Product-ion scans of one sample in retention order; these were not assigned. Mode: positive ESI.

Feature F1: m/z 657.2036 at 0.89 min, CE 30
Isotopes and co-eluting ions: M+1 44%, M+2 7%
[652.4468, 4], [616.1777, 100]
[587.6951, 4], [557.1637, 45]
[99.9525, 3]

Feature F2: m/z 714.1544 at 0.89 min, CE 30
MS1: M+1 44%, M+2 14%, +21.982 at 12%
[610.1384, 88], [387.3686, 89]
[111.9274, 69], [91.5516, 100]
[80.2933, 78], [73.5553, 73]
[68.7952, 66], [60.2436, 77]

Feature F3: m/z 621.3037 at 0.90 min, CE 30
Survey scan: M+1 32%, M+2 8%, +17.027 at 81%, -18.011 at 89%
[563.0278, 100], [560.5675, 99]
[425.0714, 93], [409.0877, 86]
[270.8941, 98], [97.9311, 95]

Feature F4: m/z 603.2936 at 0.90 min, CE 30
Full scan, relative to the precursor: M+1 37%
[586.5375, 93], [556.2268, 98]
[505.7330, 96], [335.2253, 97]
[291.8599, 100], [207.2352, 100]
[198.1336, 91], [95.8949, 75]

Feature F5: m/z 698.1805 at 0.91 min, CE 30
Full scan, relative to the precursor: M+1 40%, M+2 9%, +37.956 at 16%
[664.9866, 53], [249.8100, 52]
[234.6957, 46], [91.5549, 100]
[85.8944, 43]

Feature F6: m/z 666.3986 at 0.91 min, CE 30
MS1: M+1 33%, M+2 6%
[517.4626, 21], [262.1836, 19]
[184.0733, 100], [51.9067, 16]

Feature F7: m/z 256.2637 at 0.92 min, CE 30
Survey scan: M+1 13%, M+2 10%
[256.2642, 100], [239.8007, 51]
[64.0189, 50]

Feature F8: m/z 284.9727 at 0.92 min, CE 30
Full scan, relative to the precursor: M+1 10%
[183.8923, 92], [178.0049, 97]
[160.9543, 100], [133.7685, 88]
[131.3160, 88], [121.4463, 92]
[88.2359, 89], [56.8487, 77]

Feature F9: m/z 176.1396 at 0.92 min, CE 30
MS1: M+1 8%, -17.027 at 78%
[129.0562, 38], [118.0867, 100]
[105.8574, 36], [102.6703, 39]
[92.2161, 33]

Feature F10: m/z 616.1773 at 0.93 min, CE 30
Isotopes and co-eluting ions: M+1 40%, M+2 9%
[616.1777, 100], [557.1637, 66]
[553.0158, 3], [498.1480, 5]
[296.0859, 3], [179.7891, 3]
[93.0668, 2], [61.9071, 3]

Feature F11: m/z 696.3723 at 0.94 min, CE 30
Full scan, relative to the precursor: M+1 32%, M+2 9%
[625.4936, 56], [511.3629, 67]
[459.9934, 57], [359.4135, 60]
[341.3054, 100], [220.7782, 55]
[153.0549, 71], [125.0604, 67]
[81.0708, 47]

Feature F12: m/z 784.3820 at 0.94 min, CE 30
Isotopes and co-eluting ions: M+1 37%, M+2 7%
[341.3053, 44], [275.4304, 26]
[226.4698, 30], [91.5577, 30]
[91.5524, 100], [86.1329, 21]
[81.4402, 20], [80.2538, 20]
[56.4706, 18]

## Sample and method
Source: Homo sapiens
Acquired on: Thermo Q Exactive Orbitrap
Material: whole blood
Extract: methanol
Clinical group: healthy control
Method: reversed-phase C18, positive mode
Sample: chromatography: Reversed phase; Phenomenex Kinetex C18 (30 x 2.1mm,1.7um); disease state: Healthy control
Dataset: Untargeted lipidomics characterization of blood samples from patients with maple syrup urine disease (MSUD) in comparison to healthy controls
